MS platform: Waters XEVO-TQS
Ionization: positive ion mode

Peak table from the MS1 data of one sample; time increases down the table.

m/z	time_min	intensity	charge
293.796	3.32	3.0e6	-
422.830	3.32	2.9e6	-
227.870	3.32	2.6e6	-
394.860	3.38	7.9e6	-
394.732	3.38	6.2e6	-
421.550	3.38	5.6e6	-
367.145	3.38	3.1e6	-
423.150	3.38	2.9e6	-
202.204	3.38	2.9e6	-
294.308	3.38	2.6e6	-
421.870	3.43	8.0e6	-
395.052	3.43	7.6e6	-
394.924	3.43	7.2e6	-
395.180	3.43	6.3e6	-
422.254	3.43	5.9e6	-
394.540	3.43	5.6e6	-
294.244	3.43	3.7e6	-
366.633	3.43	3.6e6	-
294.116	3.43	3.2e6	-
366.761	3.43	3.1e6	-
202.012	3.43	3.1e6	-
202.268	3.43	3.0e6	-
201.820	3.43	2.8e6	-
366.569	3.43	2.3e6	-
394.476	3.43	2.2e6	-
492.979	3.43	2.1e6	-
395.116	3.48	7.9e6	-
394.796	3.48	7.3e6	-
394.668	3.48	5.8e6	-
394.604	3.48	4.6e6	-
395.372	3.48	3.7e6	-
366.697	3.48	3.5e6	-
199.260	3.48	3.4e6	-
157.977	3.48	3.3e6	-
294.180	3.48	3.3e6	-
395.244	3.53	6.4e6	-
162.073	3.53	4.7e6	-
366.953	3.53	3.1e6	-
163.609	3.53	2.5e6	-
201.756	3.53	2.3e6	-
199.196	3.59	4.4e6	-
98.132	3.59	2.8e6	-
178.138	3.64	8.2e6	-
179.226	3.64	7.9e6	-
178.714	3.64	7.8e6	-
179.162	3.64	7.8e6	-
178.074	3.64	7.7e6	-
161.881	3.64	5.0e6	-
164.825	3.69	5.1e6	-
164.697	3.69	4.7e6	-
164.761	3.69	4.5e6	-
97.812	3.69	4.0e6	-
198.748	3.69	3.9e6	-
119.382	3.74	5.5e6	-
119.702	3.74	5.1e6	-
407.725	3.74	4.2e6	-
262.945	3.74	3.6e6	-
137.175	3.80	8.6e6	-
137.239	3.80	8.6e6	-
121.686	3.80	8.0e6	-
293.859	3.80	5.6e6	-
293.924	3.80	4.6e6	-
157.785	3.80	4.1e6	-
158.105	3.80	3.9e6	-
158.041	3.80	3.8e6	-
158.169	3.80	3.7e6	-
119.638	3.80	3.6e6	-
157.721	3.80	3.6e6	-
157.849	3.80	3.5e6	-
97.876	3.85	4.4e6	-
198.812	3.85	3.8e6	-
97.748	3.85	3.6e6	-
138.583	3.85	3.5e6	-
198.876	3.90	4.3e6	-
58.705	3.96	7.1e6	-
162.009	3.96	5.1e6	-
138.711	3.96	4.7e6	-
165.145	3.96	4.7e6	-
165.017	3.96	4.2e6	-
421.934	4.01	8.1e6	-
164.057	4.01	7.9e6	-
421.806	4.01	7.3e6	-
163.673	4.01	6.4e6	-
163.929	4.01	5.9e6	-
164.185	4.01	5.7e6	-
394.604	4.01	5.5e6	-
421.614	4.01	5.5e6	-
161.881	4.01	5.1e6	-
163.737	4.01	4.9e6	-
161.945	4.01	4.9e6	-
182.171	4.01	4.2e6	-
164.953	4.01	4.0e6	-
366.953	4.01	2.9e6	-
164.121	4.06	5.7e6	-
422.190	4.11	6.5e6	-
394.988	4.17	8.4e6	-
281.058	4.17	6.6e6	-
394.540	4.17	3.7e6	-
330.727	4.17	3.7e6	-
280.802	4.22	6.6e6	-
